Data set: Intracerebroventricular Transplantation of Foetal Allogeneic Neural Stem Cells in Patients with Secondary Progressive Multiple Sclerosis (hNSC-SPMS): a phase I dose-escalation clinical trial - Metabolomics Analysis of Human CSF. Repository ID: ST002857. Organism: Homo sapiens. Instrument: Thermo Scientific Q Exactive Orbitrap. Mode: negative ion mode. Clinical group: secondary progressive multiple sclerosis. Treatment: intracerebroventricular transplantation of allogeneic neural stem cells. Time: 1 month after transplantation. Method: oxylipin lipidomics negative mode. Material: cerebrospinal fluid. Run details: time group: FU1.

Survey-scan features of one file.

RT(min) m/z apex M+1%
0.46 229.1445 2.4e4 -
0.46 215.0530 2.4e4 -
0.48 209.1042 2.9e4 -
0.48 261.1359 2.3e4 -
0.49 135.0666 3.1e4 -
0.49 261.9784 2.2e4 -
0.50 244.1204 3.0e4 -
0.50 315.0416 2.6e4 -
0.50 232.1092 2.6e4 -
0.50 232.1202 2.6e4 -
0.50 420.8417 2.2e4 -
0.51 237.9241 2.4e4 -
0.51 202.1081 2.3e4 -
0.51 132.0656 2.3e4 -
0.51 336.8594 2.2e4 -
0.51 146.0814 3.1e4 -
0.53 183.1133 4.6e4 -
0.53 192.1138 3.4e4 -
0.53 259.1203 2.8e4 -
0.53 234.1248 3.1e4 -
0.53 152.0708 3.0e4 -
0.54 286.9577 5.6e4 -
0.54 216.9951 4.0e4 -
0.54 236.1405 3.5e4 -
0.55 120.9536 1.5e5 -
0.55 402.9171 1.3e5 32
0.55 265.8776 8.3e4 -
0.55 263.9310 7.0e4 -
0.55 290.9344 6.8e4 -
0.55 256.9642 6.0e4 -
0.55 247.0311 5.5e4 -
0.55 122.9509 5.3e4 -
0.55 303.9387 4.8e4 -
0.55 313.9224 4.8e4 -
0.55 269.9596 4.6e4 -
0.55 205.0020 4.6e4 -
0.55 279.9123 4.3e4 -
0.55 267.8745 4.0e4 -
0.55 289.9232 3.4e4 -
0.55 422.8869 3.4e4 -
0.55 321.9302 2.9e4 -
0.55 231.1251 2.8e4 -
0.55 347.9279 2.8e4 -
0.55 140.0581 2.7e4 -
0.55 128.0706 2.6e4 -
0.55 185.0300 2.5e4 -
0.55 207.1136 2.3e4 -
0.55 171.0143 2.5e5 13
0.55 114.9874 2.1e5 14
0.55 389.8870 2.1e5 -
0.55 129.0033 2.0e5 12
0.55 264.9277 1.5e5 -
0.55 284.9957 1.4e5 26
0.55 136.9391 1.3e5 -
0.55 384.9606 1.1e5 -
0.55 164.9437 8.9e4 -
0.55 361.8920 8.4e4 -
0.55 457.8745 8.4e4 -
0.55 155.9780 8.3e4 -
0.55 146.9696 8.1e4 -
0.55 255.9802 7.6e4 -
0.55 278.9252 6.9e4 -
0.55 216.9690 6.8e4 -
0.55 500.9207 6.2e4 -
0.55 139.9830 6.1e4 -
0.55 421.8884 6.0e4 -
0.55 294.9466 5.6e4 -
0.55 142.9826 5.5e4 -
0.55 289.9494 5.4e4 -
0.55 501.9218 5.0e4 -
0.55 184.9028 4.9e4 -
0.55 263.9176 4.7e4 -
0.55 503.8682 4.5e4 -
0.55 325.8889 4.5e4 -
0.55 308.9055 4.5e4 -
0.55 201.0252 4.2e4 -
0.55 390.9168 4.0e4 -
0.55 359.9460 3.8e4 -
0.55 253.9644 3.8e4 -
0.55 280.9127 3.7e4 -
0.55 360.9420 3.7e4 -
0.55 302.9145 3.5e4 -
0.55 197.0050 3.5e4 -
0.55 398.9760 3.4e4 -
0.55 204.0048 3.0e4 -
0.55 309.9047 3.0e4 -
0.55 210.1246 2.9e4 -
0.55 143.0191 2.8e4 -
0.55 287.9699 2.7e4 -
0.56 148.9488 3.4e5 13
0.56 131.9834 2.4e5 -
0.56 164.9342 1.9e5 14
0.56 322.9417 1.6e5 34
0.56 217.0202 1.2e5 -
0.56 208.9607 1.1e5 -
0.56 358.9448 7.8e4 -
0.56 200.9888 7.5e4 -
0.56 154.9828 7.0e4 -
0.56 316.9856 6.5e4 -
0.56 314.9701 6.5e4 -
